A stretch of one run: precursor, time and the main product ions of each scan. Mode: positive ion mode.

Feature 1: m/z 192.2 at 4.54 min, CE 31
mz:119.1 int:100 / mz:120.2 int:6 / mz:164.1 int:2

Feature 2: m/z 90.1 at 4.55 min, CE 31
mz:58.2 int:4 / mz:60.4 int:2 / mz:61.6 int:69 / mz:62.2 int:30 / mz:72.1 int:100 / mz:73.1 int:9

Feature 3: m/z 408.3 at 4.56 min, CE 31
mz:173.0 int:25 / mz:253.2 int:8 / mz:271.1 int:4 / mz:288.2 int:16 / mz:289.2 int:4 / mz:306.2 int:42 / mz:307.3 int:4 / mz:316.2 int:15 / mz:317.3 int:2 / mz:334.1 int:9 / mz:345.3 int:8 / mz:362.2 int:100 / mz:363.3 int:10 / mz:390.3 int:3

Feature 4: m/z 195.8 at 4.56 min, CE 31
mz:135.2 int:3 / mz:137.1 int:2 / mz:149.1 int:2 / mz:151.0 int:15 / mz:154.2 int:4 / mz:163.9 int:100 / mz:167.1 int:2 / mz:168.2 int:2 / mz:177.0 int:7 / mz:178.1 int:9 / mz:179.1 int:3

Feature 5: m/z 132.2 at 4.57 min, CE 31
mz:86.1 int:100

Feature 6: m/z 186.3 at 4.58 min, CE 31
mz:110.0 int:49 / mz:111.1 int:10 / mz:123.1 int:21 / mz:138.9 int:13 / mz:140.1 int:11 / mz:141.1 int:11 / mz:151.1 int:12 / mz:153.1 int:9 / mz:154.0 int:10 / mz:157.0 int:12 / mz:158.1 int:10 / mz:167.1 int:49 / mz:168.2 int:46 / mz:169.0 int:100

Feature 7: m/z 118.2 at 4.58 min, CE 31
mz:72.1 int:100

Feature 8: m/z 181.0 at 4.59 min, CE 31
mz:132.3 int:6 / mz:133.1 int:62 / mz:134.2 int:100 / mz:135.1 int:20 / mz:149.0 int:36 / mz:152.1 int:3 / mz:161.2 int:2 / mz:162.1 int:5 / mz:163.1 int:10

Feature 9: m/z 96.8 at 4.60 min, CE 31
mz:55.2 int:67 / mz:64.1 int:2 / mz:67.1 int:9 / mz:68.2 int:8 / mz:69.2 int:100 / mz:79.2 int:79 / mz:97.2 int:3

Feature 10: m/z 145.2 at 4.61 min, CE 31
mz:85.1 int:100 / mz:86.2 int:7 / mz:98.2 int:5 / mz:99.1 int:13 / mz:100.3 int:2 / mz:101.0 int:14 / mz:103.1 int:5 / mz:116.1 int:4 / mz:127.0 int:95

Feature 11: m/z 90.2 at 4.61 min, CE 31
mz:57.2 int:5 / mz:61.5 int:76 / mz:62.3 int:47 / mz:72.1 int:100 / mz:73.0 int:4 / mz:90.0 int:3

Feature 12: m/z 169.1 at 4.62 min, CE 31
mz:107.2 int:4 / mz:109.1 int:4 / mz:123.2 int:12 / mz:125.1 int:3 / mz:135.1 int:2 / mz:136.3 int:6 / mz:137.0 int:70 / mz:140.1 int:3 / mz:141.1 int:20 / mz:150.1 int:83 / mz:151.1 int:100 / mz:152.2 int:3 / mz:154.8 int:2

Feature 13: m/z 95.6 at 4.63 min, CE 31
mz:67.3 int:100 / mz:68.2 int:74 / mz:69.3 int:7 / mz:76.9 int:13 / mz:95.3 int:18

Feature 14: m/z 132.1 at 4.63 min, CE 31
mz:86.1 int:100

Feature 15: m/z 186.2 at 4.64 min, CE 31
mz:110.1 int:50 / mz:123.1 int:20 / mz:126.2 int:15 / mz:139.2 int:12 / mz:140.2 int:12 / mz:141.1 int:8 / mz:151.2 int:12 / mz:153.1 int:9 / mz:154.1 int:13 / mz:157.1 int:9 / mz:158.1 int:10 / mz:167.1 int:59 / mz:168.2 int:48 / mz:169.0 int:100

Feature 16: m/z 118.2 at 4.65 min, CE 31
mz:72.1 int:100

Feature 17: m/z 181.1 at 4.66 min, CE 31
mz:132.1 int:3 / mz:133.2 int:64 / mz:134.1 int:100 / mz:135.1 int:27 / mz:136.2 int:3 / mz:149.0 int:26 / mz:152.2 int:2 / mz:160.9 int:2 / mz:162.0 int:5 / mz:163.1 int:9

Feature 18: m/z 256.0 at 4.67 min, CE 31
mz:237.2 int:3 / mz:239.1 int:100

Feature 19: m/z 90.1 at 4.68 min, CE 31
mz:58.2 int:3 / mz:60.9 int:18 / mz:62.0 int:83 / mz:72.1 int:100 / mz:90.1 int:5

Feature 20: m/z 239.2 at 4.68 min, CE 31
mz:133.1 int:23 / mz:134.2 int:2 / mz:135.2 int:2 / mz:147.2 int:100 / mz:148.2 int:10 / mz:175.1 int:96 / mz:176.2 int:11 / mz:179.1 int:3 / mz:188.1 int:7 / mz:206.1 int:2 / mz:221.1 int:21 / mz:222.2 int:3

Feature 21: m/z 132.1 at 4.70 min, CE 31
mz:86.1 int:100

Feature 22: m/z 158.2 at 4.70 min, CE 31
mz:57.1 int:4 / mz:102.1 int:100 / mz:103.1 int:6 / mz:116.2 int:6 / mz:158.2 int:3

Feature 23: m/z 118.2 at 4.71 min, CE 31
mz:72.1 int:100

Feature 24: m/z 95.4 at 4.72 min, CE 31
mz:67.2 int:100 / mz:68.3 int:30 / mz:79.0 int:18

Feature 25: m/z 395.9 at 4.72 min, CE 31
mz:153.2 int:99 / mz:166.1 int:34 / mz:212.1 int:71 / mz:264.8 int:48 / mz:349.0 int:22 / mz:350.1 int:100 / mz:351.1 int:44 / mz:352.2 int:26 / mz:364.1 int:32 / mz:365.2 int:21 / mz:367.1 int:25 / mz:377.1 int:45 / mz:378.1 int:56 / mz:379.2 int:29

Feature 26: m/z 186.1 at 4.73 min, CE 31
mz:110.1 int:78 / mz:123.2 int:12 / mz:126.1 int:12 / mz:139.1 int:16 / mz:140.1 int:13 / mz:141.1 int:11 / mz:143.0 int:11 / mz:149.1 int:14 / mz:153.1 int:13 / mz:154.1 int:10 / mz:157.1 int:17 / mz:167.1 int:100 / mz:168.3 int:38 / mz:169.1 int:50

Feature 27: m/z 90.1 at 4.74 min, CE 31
mz:57.0 int:4 / mz:59.0 int:2 / mz:61.6 int:53 / mz:62.2 int:33 / mz:72.1 int:100 / mz:73.3 int:7 / mz:90.2 int:2

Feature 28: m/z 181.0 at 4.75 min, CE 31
mz:132.2 int:4 / mz:133.1 int:60 / mz:134.1 int:100 / mz:135.1 int:23 / mz:149.0 int:23 / mz:160.9 int:2 / mz:162.1 int:6 / mz:163.1 int:9

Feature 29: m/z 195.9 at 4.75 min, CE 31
mz:137.2 int:5 / mz:139.2 int:4 / mz:149.1 int:6 / mz:150.2 int:4 / mz:151.0 int:27 / mz:152.1 int:4 / mz:153.0 int:4 / mz:154.1 int:6 / mz:163.2 int:30 / mz:164.0 int:100 / mz:167.1 int:6 / mz:177.1 int:17 / mz:178.1 int:15 / mz:179.1 int:5

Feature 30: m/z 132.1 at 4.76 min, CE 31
mz:86.2 int:100

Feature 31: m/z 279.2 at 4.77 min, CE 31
mz:201.0 int:100 / mz:202.1 int:12 / mz:219.1 int:3 / mz:279.1 int:9

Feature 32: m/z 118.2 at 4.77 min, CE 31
mz:72.2 int:100

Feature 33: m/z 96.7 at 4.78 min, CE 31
mz:55.1 int:56 / mz:67.2 int:7 / mz:69.1 int:90 / mz:79.1 int:100

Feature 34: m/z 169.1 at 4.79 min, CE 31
mz:107.2 int:4 / mz:109.2 int:4 / mz:123.2 int:12 / mz:125.1 int:2 / mz:136.9 int:100 / mz:140.3 int:2 / mz:141.1 int:18 / mz:150.2 int:54 / mz:151.1 int:71 / mz:152.1 int:3 / mz:155.0 int:2

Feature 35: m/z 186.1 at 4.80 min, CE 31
mz:110.1 int:78 / mz:111.2 int:10 / mz:126.1 int:11 / mz:130.2 int:23 / mz:139.1 int:15 / mz:140.2 int:13 / mz:143.1 int:10 / mz:149.2 int:12 / mz:153.1 int:14 / mz:154.0 int:9 / mz:157.0 int:15 / mz:167.1 int:100 / mz:168.2 int:43 / mz:169.1 int:56

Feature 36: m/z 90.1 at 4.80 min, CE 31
mz:57.1 int:4 / mz:58.1 int:3 / mz:61.1 int:18 / mz:62.0 int:90 / mz:72.1 int:100 / mz:73.2 int:3 / mz:90.1 int:6

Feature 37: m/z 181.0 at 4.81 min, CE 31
mz:132.2 int:3 / mz:133.2 int:61 / mz:134.2 int:100 / mz:135.1 int:23 / mz:149.0 int:17 / mz:160.9 int:2 / mz:162.0 int:5 / mz:163.1 int:9

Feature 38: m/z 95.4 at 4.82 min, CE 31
mz:61.2 int:57 / mz:63.0 int:30 / mz:67.2 int:100 / mz:77.0 int:44 / mz:79.2 int:31 / mz:80.1 int:50 / mz:95.2 int:65

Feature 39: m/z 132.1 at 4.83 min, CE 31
mz:86.1 int:100

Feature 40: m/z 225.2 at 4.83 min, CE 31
mz:83.1 int:4 / mz:100.1 int:100 / mz:133.2 int:3 / mz:143.2 int:6 / mz:197.1 int:4 / mz:207.1 int:3

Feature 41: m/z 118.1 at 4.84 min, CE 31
mz:72.2 int:100

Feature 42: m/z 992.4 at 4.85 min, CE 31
mz:543.5 int:17 / mz:609.5 int:14 / mz:714.5 int:15 / mz:824.9 int:19 / mz:849.0 int:15 / mz:878.5 int:87 / mz:907.8 int:16 / mz:909.0 int:81 / mz:946.3 int:100 / mz:951.9 int:19 / mz:973.4 int:49 / mz:974.1 int:17 / mz:974.9 int:29 / mz:975.8 int:44

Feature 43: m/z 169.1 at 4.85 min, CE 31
mz:107.2 int:3 / mz:109.1 int:4 / mz:123.1 int:8 / mz:136.1 int:6 / mz:137.0 int:100 / mz:141.1 int:19 / mz:150.1 int:48 / mz:151.1 int:74 / mz:152.1 int:2 / mz:154.9 int:4

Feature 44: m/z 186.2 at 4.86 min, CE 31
mz:57.1 int:46 / mz:71.2 int:65 / mz:85.1 int:46 / mz:110.1 int:48 / mz:123.2 int:26 / mz:139.1 int:12 / mz:140.1 int:14 / mz:151.2 int:11 / mz:153.2 int:15 / mz:154.1 int:10 / mz:157.1 int:11 / mz:167.1 int:62 / mz:168.3 int:38 / mz:169.0 int:100

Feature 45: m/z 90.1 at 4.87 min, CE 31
mz:57.2 int:3 / mz:61.0 int:25 / mz:61.9 int:65 / mz:72.1 int:100 / mz:73.1 int:2 / mz:90.2 int:3

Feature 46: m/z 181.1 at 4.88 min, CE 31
mz:132.3 int:5 / mz:133.2 int:63 / mz:134.1 int:100 / mz:135.1 int:24 / mz:149.0 int:12 / mz:162.0 int:5 / mz:163.1 int:8

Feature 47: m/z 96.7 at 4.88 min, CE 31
mz:55.1 int:74 / mz:67.0 int:7 / mz:69.1 int:100 / mz:79.2 int:73

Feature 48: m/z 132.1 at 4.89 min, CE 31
mz:86.1 int:100

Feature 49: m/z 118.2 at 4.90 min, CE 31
mz:72.1 int:100

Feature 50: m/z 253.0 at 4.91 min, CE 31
mz:133.2 int:11 / mz:147.1 int:8 / mz:161.2 int:54 / mz:189.1 int:37 / mz:202.2 int:2 / mz:207.1 int:3 / mz:217.2 int:2 / mz:221.1 int:100 / mz:222.2 int:2 / mz:225.1 int:3 / mz:234.3 int:5 / mz:235.2 int:16 / mz:238.9 int:35

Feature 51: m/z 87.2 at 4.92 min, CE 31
mz:55.2 int:7 / mz:57.3 int:3 / mz:59.2 int:2 / mz:69.1 int:100

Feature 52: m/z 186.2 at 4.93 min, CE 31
mz:110.2 int:63 / mz:123.2 int:16 / mz:125.1 int:9 / mz:139.1 int:13 / mz:140.0 int:13 / mz:143.0 int:9 / mz:149.2 int:14 / mz:151.2 int:13 / mz:153.1 int:22 / mz:154.1 int:13 / mz:157.0 int:17 / mz:167.1 int:100 / mz:168.2 int:42 / mz:169.2 int:63

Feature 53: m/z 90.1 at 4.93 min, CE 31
mz:58.4 int:3 / mz:61.0 int:17 / mz:62.0 int:100 / mz:72.2 int:100 / mz:73.2 int:8 / mz:90.2 int:6

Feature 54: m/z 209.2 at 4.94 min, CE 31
mz:167.1 int:3 / mz:194.2 int:100 / mz:195.2 int:11 / mz:209.2 int:64

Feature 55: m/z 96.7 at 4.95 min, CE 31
mz:55.2 int:50 / mz:67.2 int:7 / mz:69.1 int:100 / mz:79.1 int:95

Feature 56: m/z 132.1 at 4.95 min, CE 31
mz:86.1 int:100

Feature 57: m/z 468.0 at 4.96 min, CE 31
mz:325.0 int:23 / mz:393.2 int:73 / mz:407.7 int:25 / mz:421.3 int:57 / mz:422.2 int:25 / mz:424.1 int:32 / mz:425.1 int:26 / mz:435.2 int:77 / mz:436.2 int:32 / mz:437.4 int:31 / mz:440.0 int:23 / mz:449.3 int:100 / mz:450.3 int:69 / mz:458.7 int:48

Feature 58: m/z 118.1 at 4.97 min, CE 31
mz:72.1 int:100

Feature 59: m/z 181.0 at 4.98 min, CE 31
mz:116.1 int:2 / mz:132.1 int:3 / mz:133.2 int:68 / mz:134.1 int:100 / mz:135.1 int:22 / mz:149.0 int:13 / mz:152.1 int:2 / mz:161.0 int:2 / mz:162.0 int:5 / mz:163.1 int:11

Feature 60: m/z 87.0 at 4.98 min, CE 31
mz:55.1 int:35 / mz:57.2 int:5 / mz:59.0 int:3 / mz:69.2 int:100

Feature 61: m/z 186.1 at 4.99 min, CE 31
mz:110.1 int:52 / mz:123.2 int:8 / mz:126.1 int:7 / mz:139.1 int:9 / mz:140.1 int:10 / mz:141.1 int:7 / mz:143.1 int:9 / mz:149.2 int:14 / mz:153.0 int:22 / mz:154.1 int:15 / mz:157.1 int:14 / mz:167.1 int:100 / mz:168.2 int:34 / mz:169.1 int:33

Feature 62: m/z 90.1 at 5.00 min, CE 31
mz:58.3 int:3 / mz:60.8 int:10 / mz:61.9 int:87 / mz:72.1 int:100 / mz:73.1 int:8

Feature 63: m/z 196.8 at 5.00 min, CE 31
mz:137.2 int:18 / mz:150.1 int:9 / mz:151.2 int:36 / mz:152.1 int:12 / mz:153.0 int:16 / mz:154.1 int:15 / mz:161.2 int:9 / mz:164.0 int:58 / mz:165.1 int:24 / mz:167.1 int:22 / mz:168.1 int:56 / mz:169.2 int:16 / mz:178.2 int:37 / mz:179.1 int:100

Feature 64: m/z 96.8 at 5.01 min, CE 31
mz:55.1 int:69 / mz:67.1 int:8 / mz:69.1 int:92 / mz:79.2 int:100 / mz:97.2 int:12

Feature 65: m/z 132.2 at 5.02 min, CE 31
mz:86.1 int:100 / mz:89.0 int:2

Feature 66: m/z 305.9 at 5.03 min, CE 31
mz:145.0 int:8 / mz:216.7 int:8 / mz:259.2 int:3 / mz:271.1 int:3 / mz:273.1 int:4 / mz:277.1 int:3 / mz:287.0 int:7 / mz:288.3 int:12 / mz:289.0 int:100

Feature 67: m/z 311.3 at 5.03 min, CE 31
mz:167.1 int:27 / mz:177.3 int:14 / mz:236.4 int:15 / mz:237.3 int:32 / mz:239.1 int:23 / mz:264.4 int:17 / mz:266.9 int:24 / mz:275.3 int:20 / mz:278.3 int:36 / mz:279.2 int:58 / mz:292.2 int:34 / mz:293.2 int:100 / mz:294.2 int:20 / mz:311.3 int:51

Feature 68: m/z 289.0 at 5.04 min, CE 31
mz:118.2 int:10 / mz:144.3 int:14 / mz:145.2 int:10 / mz:216.4 int:7 / mz:242.0 int:14 / mz:243.0 int:22 / mz:245.1 int:11 / mz:255.9 int:11 / mz:257.0 int:27 / mz:258.3 int:8 / mz:260.1 int:6 / mz:261.2 int:6 / mz:270.2 int:100 / mz:271.1 int:68

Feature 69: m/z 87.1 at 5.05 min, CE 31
mz:55.1 int:100 / mz:57.2 int:12 / mz:59.0 int:2 / mz:69.1 int:100 / mz:87.2 int:2

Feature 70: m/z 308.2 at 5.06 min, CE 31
mz:145.0 int:4 / mz:146.0 int:3 / mz:217.7 int:3 / mz:289.9 int:100 / mz:291.0 int:10

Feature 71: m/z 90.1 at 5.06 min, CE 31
mz:58.1 int:5 / mz:60.1 int:7 / mz:61.2 int:31 / mz:62.0 int:100 / mz:72.1 int:100 / mz:90.1 int:7

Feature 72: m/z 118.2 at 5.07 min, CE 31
mz:72.1 int:100

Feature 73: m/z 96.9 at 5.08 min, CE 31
mz:55.1 int:64 / mz:67.2 int:17 / mz:68.3 int:24 / mz:69.1 int:86 / mz:79.2 int:100 / mz:97.2 int:19

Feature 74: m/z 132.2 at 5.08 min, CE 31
mz:86.1 int:100 / mz:89.0 int:2

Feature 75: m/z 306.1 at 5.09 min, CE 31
mz:145.2 int:7 / mz:216.8 int:6 / mz:288.9 int:100

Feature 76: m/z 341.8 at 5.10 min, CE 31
mz:295.1 int:4 / mz:309.1 int:7 / mz:310.2 int:5 / mz:311.2 int:3 / mz:313.0 int:3 / mz:323.2 int:6 / mz:325.0 int:100

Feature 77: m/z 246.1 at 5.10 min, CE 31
mz:156.3 int:7 / mz:199.0 int:13 / mz:200.1 int:6 / mz:201.1 int:13 / mz:203.0 int:8 / mz:213.0 int:15 / mz:214.1 int:12 / mz:215.0 int:14 / mz:217.2 int:12 / mz:219.1 int:6 / mz:227.2 int:24 / mz:228.3 int:37 / mz:229.1 int:100 / mz:231.1 int:7

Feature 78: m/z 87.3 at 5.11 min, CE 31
mz:55.1 int:100 / mz:57.2 int:10 / mz:69.1 int:73

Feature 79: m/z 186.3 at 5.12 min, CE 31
mz:110.1 int:50 / mz:116.2 int:14 / mz:123.1 int:28 / mz:126.2 int:12 / mz:139.1 int:10 / mz:140.2 int:18 / mz:143.1 int:10 / mz:151.1 int:12 / mz:153.1 int:22 / mz:154.0 int:30 / mz:157.1 int:9 / mz:167.1 int:47 / mz:168.3 int:57 / mz:169.1 int:100

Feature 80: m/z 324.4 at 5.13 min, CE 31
mz:100.1 int:32 / mz:113.2 int:10 / mz:221.3 int:9 / mz:244.3 int:7 / mz:258.3 int:6 / mz:261.2 int:6 / mz:262.3 int:7 / mz:280.3 int:8 / mz:286.4 int:9 / mz:287.3 int:17 / mz:288.4 int:19 / mz:305.2 int:37 / mz:306.3 int:100 / mz:307.3 int:11

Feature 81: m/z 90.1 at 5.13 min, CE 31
mz:57.9 int:9 / mz:59.4 int:2 / mz:61.1 int:16 / mz:62.0 int:94 / mz:72.1 int:100 / mz:73.1 int:4 / mz:90.0 int:5

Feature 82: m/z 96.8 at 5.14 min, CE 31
mz:55.2 int:100 / mz:68.2 int:4 / mz:69.2 int:87 / mz:79.0 int:73 / mz:81.3 int:16

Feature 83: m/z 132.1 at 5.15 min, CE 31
mz:86.1 int:100 / mz:89.1 int:2

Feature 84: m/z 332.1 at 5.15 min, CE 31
mz:297.1 int:100 / mz:299.1 int:4 / mz:303.1 int:2 / mz:313.2 int:3 / mz:314.9 int:6

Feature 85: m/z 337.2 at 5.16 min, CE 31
mz:127.1 int:15 / mz:185.1 int:14 / mz:193.2 int:13 / mz:226.1 int:12 / mz:263.2 int:92 / mz:277.2 int:19 / mz:290.2 int:11 / mz:291.2 int:12 / mz:304.2 int:13 / mz:305.2 int:100 / mz:318.3 int:13 / mz:319.3 int:69 / mz:320.2 int:18 / mz:337.3 int:27

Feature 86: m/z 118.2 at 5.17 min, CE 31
mz:72.1 int:100

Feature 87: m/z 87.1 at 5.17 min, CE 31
mz:55.1 int:100 / mz:57.2 int:8 / mz:69.1 int:63

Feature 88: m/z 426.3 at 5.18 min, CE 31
mz:355.2 int:20 / mz:373.1 int:100 / mz:381.1 int:2 / mz:390.2 int:2 / mz:391.0 int:14

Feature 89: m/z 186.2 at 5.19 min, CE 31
mz:110.1 int:98 / mz:123.1 int:26 / mz:126.1 int:18 / mz:139.2 int:16 / mz:140.2 int:19 / mz:143.0 int:12 / mz:149.2 int:11 / mz:151.1 int:17 / mz:153.1 int:47 / mz:154.0 int:27 / mz:157.1 int:17 / mz:167.1 int:92 / mz:168.2 int:48 / mz:169.0 int:100

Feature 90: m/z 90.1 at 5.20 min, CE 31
mz:55.3 int:3 / mz:57.0 int:2 / mz:58.1 int:2 / mz:60.6 int:8 / mz:61.3 int:18 / mz:62.0 int:87 / mz:72.0 int:100 / mz:73.1 int:8 / mz:90.1 int:3

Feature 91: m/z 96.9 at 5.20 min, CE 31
mz:51.4 int:7 / mz:55.1 int:66 / mz:69.2 int:62 / mz:79.1 int:100 / mz:97.0 int:8

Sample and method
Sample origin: Rattus norvegicus
MS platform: Thermo Q Exactive Orbitrap
Study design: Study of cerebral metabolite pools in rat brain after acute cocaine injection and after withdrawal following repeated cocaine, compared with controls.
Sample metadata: method: positive mode, reversed phase C18-PFP; material: brain tissue; chromatography: Reversed phase; ACE Excel 2 C18-PFP (100 x 2.1mm, 2um)
Study: Cocaine administration and withdrawal
